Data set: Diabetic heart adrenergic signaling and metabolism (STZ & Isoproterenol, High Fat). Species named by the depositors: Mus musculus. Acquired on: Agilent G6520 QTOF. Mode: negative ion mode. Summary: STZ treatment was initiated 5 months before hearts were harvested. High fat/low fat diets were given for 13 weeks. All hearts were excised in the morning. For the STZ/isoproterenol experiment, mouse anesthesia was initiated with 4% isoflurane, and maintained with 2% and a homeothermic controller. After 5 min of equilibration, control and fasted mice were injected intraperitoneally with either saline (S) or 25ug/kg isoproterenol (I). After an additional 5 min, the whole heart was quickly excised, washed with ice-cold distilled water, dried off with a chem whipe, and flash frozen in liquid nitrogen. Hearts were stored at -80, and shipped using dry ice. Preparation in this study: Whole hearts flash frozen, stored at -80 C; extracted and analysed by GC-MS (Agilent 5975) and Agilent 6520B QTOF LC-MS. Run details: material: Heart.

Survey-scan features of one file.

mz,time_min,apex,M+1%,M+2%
173.958,0.62,7.4e2,-,-
693.971,0.62,6.0e2,-,-
214.911,0.62,5.9e2,-,-
318.882,0.64,6.1e2,-,-
234.923,0.64,5.9e2,-,-
265.145,0.65,7.2e2,-,-
600.237,0.67,6.1e2,-,-
180.990,0.67,5.8e2,-,-
724.501,0.69,5.8e2,-,-
257.922,0.70,8.1e2,-,-
263.008,0.70,7.3e2,-,-
389.307,0.70,6.5e2,-,-
423.226,0.70,5.6e2,-,-
291.086,0.72,1.0e3,-,-
713.627,0.72,6.8e2,-,-
745.924,0.72,6.3e2,-,-
208.074,0.74,1.2e3,-,-
197.808,0.74,9.5e2,-,-
430.980,0.74,6.5e2,-,-
176.896,0.82,1.2e3,-,-
286.912,0.84,1.1e3,-,-
314.903,0.87,6.1e2,-,-
325.030,0.92,1.2e3,-,-
227.203,0.94,6.2e2,-,-
188.939,0.95,8.8e2,-,-
345.091,0.95,7.7e2,-,-
430.974,0.95,6.9e2,-,-
603.961,0.97,6.1e2,-,-
177.042,0.99,7.7e2,-,-
174.953,1.00,6.7e2,-,-
249.040,1.02,8.5e2,-,-
330.977,1.02,6.8e2,-,-
257.926,1.04,9.5e2,-,-
691.970,1.04,7.1e2,-,-
176.901,1.05,1.1e3,-,-
845.607,1.05,6.7e2,-,-
312.912,1.07,7.1e2,-,-
176.984,1.07,6.5e2,-,-
817.585,1.07,5.8e2,-,-
442.136,1.09,1.2e3,-,-
230.986,1.09,7.1e2,-,-
280.985,1.09,6.3e2,-,-
291.090,1.10,9.7e2,-,-
256.236,1.10,7.5e2,-,-
94.926,1.10,6.0e2,-,-
465.135,1.12,1.0e3,-,-
235.001,1.12,7.3e2,-,-
233.925,1.12,6.6e2,-,-
209.070,1.12,5.9e2,-,-
647.465,1.13,8.1e2,-,-
817.580,1.13,6.2e2,-,-
312.907,1.15,9.1e2,-,-
288.911,1.17,7.5e2,-,-
265.026,1.17,6.4e2,-,-
180.991,1.18,6.5e2,-,-
198.958,1.20,9.7e2,-,-
265.148,1.20,9.0e2,-,-
367.243,1.20,8.2e2,-,-
316.880,1.20,7.4e2,-,-
332.267,1.20,5.8e2,-,-
281.247,1.22,7.3e2,-,-
171.139,1.22,5.8e2,-,-
699.497,1.23,1.0e3,41,-
312.911,1.25,9.9e2,-,-
465.136,1.30,9.0e2,-,-
691.977,1.30,8.2e2,-,-
259.922,1.30,7.2e2,-,-
265.028,1.32,5.6e2,-,-
465.128,1.33,9.8e2,-,-
637.214,1.33,7.3e2,-,-
173.958,1.33,6.7e2,-,-
152.939,1.33,6.2e2,-,-
325.027,1.35,1.0e3,-,-
332.271,1.35,8.0e2,-,-
316.883,1.35,7.9e2,-,-
330.918,1.35,7.3e2,-,-
749.596,1.35,5.9e2,-,-
248.975,1.37,1.2e3,-,-
845.616,1.38,6.9e2,-,-
280.985,1.38,6.9e2,-,-
263.004,1.38,6.7e2,-,-
422.231,1.40,9.8e2,-,-
345.087,1.40,6.1e2,-,-
157.123,1.40,5.7e2,-,-
389.308,1.42,8.3e2,-,-
444.140,1.42,5.7e2,-,-
713.627,1.43,8.0e2,-,-
230.987,1.43,7.0e2,-,-
329.289,1.43,6.5e2,-,-
406.159,1.45,1.2e3,-,-
330.980,1.45,7.4e2,-,-
1019.961,1.45,5.6e2,-,-
466.128,1.45,5.6e2,-,-
176.897,1.48,1.1e3,-,-
281.250,1.48,8.7e2,-,-
613.898,1.48,6.0e2,-,-
227.204,1.48,5.8e2,-,-
599.233,1.50,1.0e3,-,-
785.626,1.50,9.0e2,-,-
177.043,1.50,7.8e2,-,-
257.923,1.50,7.4e2,-,-
392.291,1.53,1.1e3,-,-
120.039,1.53,8.3e2,-,-
209.067,1.53,6.5e2,-,-
714.629,1.53,5.9e2,-,-
259.921,1.55,6.5e2,-,-
193.055,1.57,6.6e2,-,-
635.210,1.58,1.2e3,57,56
286.913,1.58,1.0e3,-,-
569.281,1.60,6.0e2,-,-
334.142,1.62,7.7e2,-,-
671.340,1.62,6.8e2,-,-
663.346,1.63,1.1e3,-,-
288.068,1.63,1.1e3,-,-
316.064,1.63,1.1e3,-,-
204.915,1.63,1.0e3,-,-
699.373,1.63,9.5e2,-,-
333.110,1.63,9.3e2,-,-
138.942,1.63,9.3e2,-,-
446.243,1.63,9.0e2,-,-
318.150,1.63,8.7e2,-,-
448.266,1.63,8.2e2,-,-
676.345,1.63,6.2e2,-,-
655.336,1.63,5.9e2,-,-
739.358,1.63,5.7e2,-,-
644.348,1.63,5.7e2,-,-
422.112,1.65,1.2e3,-,-
289.074,1.65,1.1e3,-,-
445.203,1.65,1.1e3,-,-
304.065,1.65,1.0e3,-,-
248.046,1.65,9.7e2,-,-
607.367,1.65,9.5e2,-,-
361.185,1.65,8.9e2,-,-
462.268,1.65,8.8e2,-,-
390.254,1.65,8.5e2,-,-
374.146,1.65,8.2e2,-,-
360.146,1.65,8.0e2,-,-
449.280,1.65,7.9e2,-,-
514.266,1.65,7.1e2,-,-
675.348,1.65,7.0e2,-,-
558.295,1.65,6.2e2,-,-
588.312,1.65,6.1e2,-,-
386.155,1.65,5.8e2,-,-
372.133,1.67,1.1e3,-,-
291.105,1.67,1.0e3,-,-
424.108,1.67,9.3e2,-,-
421.217,1.67,9.1e2,-,-
581.357,1.67,8.8e2,-,-
288.072,1.67,8.6e2,-,-
458.212,1.67,8.5e2,-,-
162.961,1.67,8.1e2,-,-
202.055,1.67,7.6e2,-,-
173.960,1.67,7.3e2,-,-
290.074,1.67,6.9e2,-,-
587.294,1.67,6.6e2,-,-
693.338,1.67,6.2e2,-,-
681.352,1.67,6.2e2,-,-
637.334,1.67,6.1e2,-,-
707.353,1.67,5.9e2,-,-
180.929,1.68,1.3e3,-,-
390.130,1.68,1.2e3,-,-
474.240,1.68,1.0e3,-,-
416.146,1.68,9.6e2,-,-
484.237,1.68,8.9e2,-,-
691.350,1.68,8.3e2,-,-
689.344,1.68,7.9e2,-,-
404.226,1.68,7.8e2,-,-
507.238,1.68,7.4e2,-,-
238.886,1.68,7.3e2,-,-
547.286,1.68,6.4e2,-,-
618.332,1.68,6.0e2,-,-
232.999,1.70,1.2e3,-,-
176.984,1.70,1.2e3,-,-
228.933,1.70,1.0e3,-,-
275.053,1.70,9.6e2,-,-
665.334,1.70,8.5e2,-,-
341.032,1.70,8.5e2,-,-
192.070,1.70,6.9e2,-,-
198.895,1.72,9.6e2,-,-
415.172,1.72,9.6e2,-,-
234.924,1.72,9.4e2,-,-
174.956,1.72,6.4e2,-,-
711.344,1.72,6.2e2,-,-
134.973,1.72,5.9e2,-,-
164.980,1.73,9.8e2,-,-
659.320,1.73,7.2e2,-,-
248.895,1.73,7.2e2,-,-
403.173,1.73,6.9e2,-,-
677.337,1.73,6.2e2,-,-
256.854,1.73,6.1e2,-,-
98.953,1.73,6.1e2,-,-
173.957,1.73,6.0e2,-,-
501.247,1.75,1.2e3,-,-
198.957,1.75,1.1e3,-,-
697.349,1.75,9.1e2,-,-
455.181,1.75,7.6e2,-,-
641.322,1.75,6.3e2,-,-
467.220,1.75,6.3e2,-,-
200.892,1.75,5.7e2,-,-
463.264,1.76,1.1e3,-,-
288.906,1.76,9.7e2,-,-
559.263,1.76,9.4e2,-,-
233.925,1.76,8.7e2,-,-
255.821,1.76,5.9e2,-,-
160.842,1.78,1.1e3,-,-
491.260,1.78,9.6e2,-,-
549.258,1.78,6.4e2,-,-
174.059,1.80,8.8e2,-,-
272.884,1.80,6.1e2,-,-
407.275,1.81,1.1e3,-,-
958.238,1.81,9.2e2,-,-
828.990,1.81,8.9e2,-,-
699.351,1.81,8.3e2,-,-
429.196,1.81,7.0e2,-,-
217.103,1.81,6.9e2,-,-
434.291,1.83,1.0e3,-,-
300.928,1.83,5.9e2,-,-
199.805,1.85,1.3e3,-,-
575.252,1.85,1.3e3,-,-
691.313,1.85,1.2e3,-,-
673.329,1.85,1.1e3,-,-
603.270,1.85,1.1e3,-,-
659.303,1.85,1.1e3,-,-
162.839,1.85,1.1e3,-,-
637.325,1.85,1.1e3,-,-
633.286,1.85,1.1e3,-,-
665.319,1.85,8.7e2,-,-
210.930,1.85,6.8e2,-,-
222.948,1.85,6.3e2,-,-
675.310,1.86,1.3e3,32,-
509.246,1.86,9.7e2,-,-
495.229,1.86,9.6e2,-,-
453.208,1.86,9.5e2,-,-
481.212,1.86,9.4e2,-,-
677.325,1.86,9.1e2,-,-
595.277,1.86,9.0e2,-,-
563.273,1.86,8.6e2,-,-
695.334,1.86,7.9e2,-,-
747.341,1.86,7.3e2,-,-
787.372,1.86,7.1e2,-,-
602.274,1.86,6.7e2,-,-
671.323,1.88,1.2e3,-,-
513.251,1.88,1.1e3,-,-
715.634,1.88,1.0e3,-,-
635.344,1.88,9.8e2,-,-
537.256,1.88,9.6e2,-,-
591.305,1.88,9.6e2,-,-
631.282,1.88,9.6e2,-,-
625.312,1.88,9.2e2,-,-
693.324,1.88,9.0e2,-,-
475.263,1.88,8.9e2,-,-
683.339,1.88,8.5e2,-,-
733.335,1.88,8.3e2,-,-
789.372,1.88,8.2e2,-,-
357.935,1.88,7.6e2,-,-
521.249,1.90,1.2e3,-,-
715.339,1.90,1.2e3,-,-
561.258,1.90,1.1e3,-,-
641.305,1.90,1.1e3,-,-
523.256,1.90,1.1e3,-,-
613.276,1.90,1.1e3,42,-
547.262,1.90,1.1e3,-,-
425.173,1.90,1.1e3,-,-
445.208,1.90,1.1e3,-,-
367.244,1.90,1.1e3,-,-
697.337,1.90,9.6e2,-,-
571.257,1.90,9.2e2,-,-
689.327,1.90,8.8e2,-,-
679.345,1.90,7.9e2,-,-
765.349,1.90,7.6e2,-,-
649.302,1.90,7.6e2,-,-
747.354,1.90,7.4e2,-,-
745.343,1.90,7.3e2,-,-
709.352,1.90,7.2e2,-,-
723.341,1.90,6.5e2,-,-
767.356,1.90,6.4e2,-,-
759.351,1.90,5.9e2,-,-
525.252,1.91,1.3e3,-,-
511.245,1.91,1.2e3,-,-
657.303,1.91,1.2e3,39,-
421.212,1.91,1.0e3,-,-
423.186,1.91,9.9e2,-,-
241.112,1.91,8.9e2,-,-
701.336,1.91,8.4e2,-,-
870.626,1.91,6.8e2,82,-
735.351,1.91,6.7e2,-,-
116.072,1.91,6.6e2,-,-
705.319,1.91,6.3e2,-,-
845.405,1.91,6.2e2,-,-
816.577,1.91,5.9e2,-,-
639.315,1.93,1.2e3,-,-
439.178,1.93,1.2e3,-,-
611.300,1.93,1.2e3,-,-
731.338,1.93,1.1e3,-,-
569.266,1.93,1.1e3,-,-
643.305,1.93,1.1e3,-,-
663.339,1.93,1.0e3,-,-
589.286,1.93,9.9e2,-,-
391.196,1.93,9.6e2,-,-
429.192,1.93,9.2e2,-,-
186.975,1.93,9.2e2,-,-
687.315,1.93,9.0e2,-,-
733.346,1.93,8.2e2,-,-
451.214,1.93,8.0e2,-,-
645.298,1.93,6.9e2,-,-
739.367,1.93,6.9e2,-,-
609.304,1.93,6.4e2,-,-
565.288,1.95,1.2e3,-,-
655.317,1.95,1.2e3,-,-
567.272,1.95,1.1e3,-,-
729.355,1.95,1.1e3,-,-
553.251,1.95,1.1e3,-,-
531.257,1.95,1.0e3,-,-
467.209,1.95,9.8e2,-,-
603.962,1.95,9.3e2,-,-
637.211,1.95,8.6e2,-,-
653.326,1.95,8.4e2,-,-
629.290,1.95,8.3e2,-,-
699.346,1.95,8.2e2,-,-
729.000,1.95,7.5e2,-,-
214.146,1.95,7.4e2,-,-
469.946,1.95,6.7e2,-,-
425.165,1.96,1.0e3,-,-
419.199,1.96,9.1e2,-,-
805.377,1.96,7.2e2,-,-
472.232,1.96,6.8e2,-,-
352.319,1.96,6.5e2,-,-
757.360,1.96,6.2e2,-,-
521.256,1.98,1.2e3,-,-
555.250,1.98,1.2e3,-,-
155.071,1.98,1.2e3,-,-
525.245,1.98,1.2e3,-,-
717.335,1.98,9.2e2,-,-
631.291,1.98,8.7e2,-,-
403.318,1.98,8.6e2,-,-
685.320,1.98,8.4e2,-,-
669.316,1.98,7.7e2,-,-
771.376,1.98,7.6e2,-,-
695.345,1.98,7.1e2,-,-
401.197,1.98,7.1e2,-,-
651.312,1.98,6.6e2,-,-
392.284,1.98,6.6e2,-,-
317.159,1.98,6.3e2,-,-
98.952,1.98,5.9e2,-,-
681.534,1.98,5.8e2,-,-
615.278,2.00,1.3e3,-,-
715.624,2.00,1.3e3,-,-
613.279,2.00,1.2e3,-,-
597.279,2.00,1.1e3,-,-
565.278,2.00,1.1e3,-,-
118.904,2.00,1.0e3,-,-
870.616,2.00,8.6e2,-,-
90.987,2.00,8.5e2,-,-
367.339,2.00,8.5e2,-,-
681.345,2.00,8.3e2,-,-
647.305,2.00,6.5e2,-,-
618.271,2.00,6.5e2,-,-
111.044,2.00,6.2e2,-,-
113.022,2.00,5.7e2,-,-
389.187,2.01,1.3e3,-,-
76.971,2.01,9.0e2,-,-
375.190,2.01,8.4e2,-,-
653.317,2.01,8.3e2,-,-
685.609,2.01,8.1e2,-,-
727.349,2.01,7.8e2,-,-
352.324,2.01,7.6e2,-,-
409.186,2.01,7.3e2,-,-
803.375,2.01,6.6e2,-,-
125.097,2.01,6.5e2,-,-
129.056,2.01,5.7e2,-,-
442.140,2.03,1.1e3,-,-
407.171,2.03,1.1e3,-,-
455.194,2.03,1.0e3,-,-
463.213,2.03,9.6e2,-,-
549.280,2.03,8.7e2,-,-
607.314,2.03,8.3e2,-,-
459.244,2.03,7.3e2,-,-
495.227,2.03,7.3e2,-,-
208.931,2.03,7.1e2,-,-
850.628,2.03,6.9e2,-,-
299.151,2.03,6.9e2,-,-
406.297,2.03,6.8e2,-,-
535.271,2.03,6.2e2,-,-
289.061,2.03,5.6e2,-,-
998.016,2.05,1.2e3,-,-
158.127,2.05,1.2e3,-,-
431.207,2.05,1.0e3,-,-
334.309,2.05,1.0e3,-,-
350.306,2.05,8.6e2,-,-
333.159,2.05,7.6e2,-,-
671.306,2.05,7.6e2,-,-
403.203,2.05,7.5e2,-,-
139.076,2.05,6.9e2,-,-
169.087,2.05,6.0e2,-,-
176.046,2.06,1.0e3,-,-
646.615,2.06,8.3e2,-,-
605.307,2.06,7.0e2,-,-
281.249,2.08,1.3e3,-,-
648.630,2.08,1.2e3,-,-
693.973,2.08,1.0e3,-,-
